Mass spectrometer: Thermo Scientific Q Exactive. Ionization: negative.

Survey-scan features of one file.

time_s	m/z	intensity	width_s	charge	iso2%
332	103.957	3.6e5	3	-	-
333	143.970	4.9e5	2	-	-
335	142.975	2.0e6	9	1	-
335	132.946	6.4e5	7	-	-
335	352.945	2.7e7	6	1	23
335	254.968	2.0e7	6	1	14
335	450.922	1.2e7	5	1	25
335	548.898	3.4e6	5	1	36
335	646.876	1.3e6	5	1	41
335	408.911	7.4e5	7	1	28
335	310.934	6.6e5	7	-	-
335	532.924	5.8e5	7	-	-
335	744.853	5.2e5	5	1	38
335	338.969	4.1e5	9	1	-
336	156.991	3.9e8	8	1	8
336	434.948	1.4e6	8	1	-
336	143.970	7.1e5	6	-	-
337	156.928	3.5e6	8	1	10
337	336.971	2.6e6	9	-	-
338	157.055	2.8e6	3	1	-
339	156.928	4.0e6	4	-	-
340	116.072	5.8e5	10	-	-
340	157.054	1.8e6	6	-	-
341	216.028	6.7e5	3	1	-
341	147.068	3.7e5	5	-	-
341	147.947	1.2e6	8	1	47
341	113.061	4.0e5	5	-	-
341	103.957	3.9e5	8	-	-
341	155.072	3.7e5	5	-	-
341	200.054	3.5e5	3	-	-
342	83.025	2.4e6	6	1	-
342	134.047	4.5e5	15	-	-
342	108.013	4.1e5	6	-	-
344	182.988	6.0e5	8	-	-
344	112.986	5.9e5	6	-	-
344	129.056	5.7e5	10	-	-
344	123.902	2.6e6	3	-	-
344	105.989	1.5e6	6	-	-
344	86.000	1.4e6	6	-	-
344	125.900	9.1e5	3	-	-
344	132.868	8.1e5	2	-	-
344	125.899	6.2e5	4	-	-
344	134.865	4.4e5	2	-	-
344	146.908	4.2e5	3	-	-
344	127.897	3.9e5	3	-	-
345	118.051	3.6e6	7	1	-
345	126.905	1.1e6	6	-	-
345	105.017	5.9e5	4	-	-
346	146.966	7.7e5	2	-	-
346	203.028	5.2e5	2	-	-
346	320.997	4.5e6	3	1	6
346	238.994	2.2e6	3	1	-
346	119.017	1.4e6	3	-	-
346	155.002	1.2e6	14	-	-
346	179.038	1.1e6	3	-	-
346	99.006	5.1e5	3	-	-
346	299.006	4.1e5	5	-	-
347	140.963	5.2e6	3	1	-
347	403.000	3.8e6	3	1	8
347	485.003	2.5e6	3	-	-
347	143.991	1.7e6	3	-	-
347	567.006	1.6e6	3	1	-
347	649.009	1.1e6	3	-	-
347	181.009	9.6e5	3	-	-
347	364.060	5.0e5	3	-	-
347	223.127	1.5e6	2	-	-
347	731.012	6.9e5	3	1	-
348	127.001	3.7e6	22	1	-
348	127.997	2.0e6	22	-	-
348	509.021	8.5e5	5	-	-
348	141.017	8.5e8	21	-	-
348	118.970	5.0e5	17	-	-
349	116.973	1.3e6	8	-	-
349	142.074	5.1e5	13	-	-
349	224.023	1.2e7	17	1	-
349	291.007	1.2e6	12	-	-
349	674.037	1.0e6	8	2	-
349	455.014	5.5e5	10	1	-
350	373.010	9.2e5	13	-	-
350	141.034	7.7e5	5	-	-
350	727.019	6.1e5	15	2	-
350	362.982	4.3e5	8	-	-
351	305.023	2.4e8	15	1	2
351	387.026	1.9e8	13	1	2
351	469.029	1.1e8	11	1	2
351	551.032	7.3e7	10	1	3
351	633.035	4.3e7	10	1	4
351	715.038	3.1e7	9	1	4
351	797.041	1.7e7	7	1	6
351	879.044	9.2e6	7	1	6
351	961.046	4.9e6	7	1	6
351	838.043	2.7e6	7	2	-
351	756.040	2.5e6	8	2	-
351	920.045	1.9e6	7	2	-
351	879.545	1.2e6	7	1	-
351	386.786	8.6e5	8	1	-
351	715.540	8.4e5	7	-	-
351	468.708	4.7e5	8	-	-
351	551.447	4.3e5	10	-	-
351	537.016	4.1e5	6	-	-
351	387.270	1.4e6	12	1	-
351	797.543	1.2e6	7	1	-
351	961.548	8.3e5	8	2	-
351	469.355	7.6e5	11	1	-
351	209.004	7.2e5	17	-	-
351	225.027	3.6e5	10	-	-
352	386.779	6.6e5	12	-	-
352	140.998	4.7e5	3	-	-
352	140.999	7.2e5	9	-	-
352	390.034	4.0e5	12	-	-
353	757.042	5.4e5	7	-	-
353	308.031	4.3e5	12	-	-
353	140.993	4.0e5	10	-	-
353	850.023	5.2e5	12	1	-
353	891.024	3.7e5	13	-	-
353	932.025	3.7e5	5	-	-
354	223.020	1.7e8	17	-	-
354	143.021	7.2e6	21	1	-
354	739.000	9.2e5	17	-	-
354	768.020	7.8e5	7	2	-
354	645.016	4.7e5	15	-	-
354	921.048	4.3e5	8	-	-
354	604.014	3.6e5	5	-	-
354	142.020	3.8e7	21	1	1
354	141.071	1.1e7	12	-	-
354	116.973	1.1e6	6	-	-
356	304.850	9.9e5	12	-	-
356	222.912	8.5e5	12	-	-
356	821.002	7.5e5	17	-	-
356	140.961	3.5e5	4	-	-
357	492.990	8.0e5	20	1	-
357	809.022	7.1e5	14	-	-
357	141.034	6.8e5	4	-	-
358	427.018	1.6e6	15	1	-
358	656.996	9.5e5	19	1	-
358	364.060	8.4e5	16	-	-
358	141.036	5.0e5	11	-	-
358	528.066	4.7e5	11	-	-
358	200.054	4.4e6	16	-	-
358	119.017	6.4e5	7	-	-
358	686.017	5.3e5	15	-	-
359	222.913	1.2e6	4	1	-
359	304.853	1.2e6	4	-	-
359	282.057	9.2e5	15	-	-
359	99.007	4.0e5	4	-	-
360	140.963	9.6e6	3	1	-
360	574.993	1.0e6	14	-	-
360	410.987	7.0e5	13	-	-
360	903.005	6.7e5	12	-	-
360	985.007	5.0e5	16	-	-
360	345.015	2.7e6	14	1	-
360	305.192	7.8e5	7	-	-
360	446.063	6.8e5	15	1	-
360	387.267	4.4e5	6	-	-
361	223.126	1.1e6	3	-	-
361	263.012	1.8e6	15	-	-
361	181.009	1.0e6	13	-	-
361	138.988	4.8e5	27	-	-
362	141.071	7.3e6	2	-	-
362	222.914	7.9e5	7	-	-
362	304.854	6.9e5	5	-	-
362	386.785	3.7e5	6	-	-
362	140.963	7.4e6	3	-	-
363	381.009	4.4e5	12	1	-
363	74.024	4.1e5	5	-	-
364	245.043	3.7e5	7	-	-
364	283.029	3.7e5	21	1	-
365	99.006	7.4e5	7	-	-
365	119.035	6.9e5	12	-	-
365	126.905	4.0e5	5	-	-
366	141.071	5.3e6	3	-	-
366	74.024	6.4e5	3	-	-
366	389.291	4.9e5	35	-	-
367	299.006	5.8e5	25	1	-
367	390.001	4.4e5	8	-	-
368	179.038	1.4e6	9	1	-
369	118.051	3.0e6	17	1	-
369	119.017	2.1e6	9	1	3
369	156.028	9.2e5	7	1	-
369	99.006	5.3e5	3	-	-
369	143.991	3.8e6	7	1	-
369	203.028	1.3e6	3	-	-
369	155.071	4.0e5	9	1	-
369	113.061	3.9e5	9	-	-
370	279.092	3.8e5	4	-	-
370	147.946	1.4e6	37	-	-
371	140.963	3.4e6	5	-	-
371	103.957	4.0e5	7	-	-
371	130.087	6.7e5	113	-	-
371	149.945	6.1e5	38	-	-
371	99.006	4.7e5	3	-	-
372	126.905	1.3e6	8	-	-
372	114.936	4.1e5	5	-	-
374	146.966	7.2e6	8	-	-
374	125.899	8.2e5	5	-	-
374	156.991	1.9e6	30	-	-
374	105.017	1.0e6	19	-	-
374	74.024	9.5e5	16	-	-
374	99.006	4.1e5	11	-	-
375	140.964	1.1e6	3	-	-
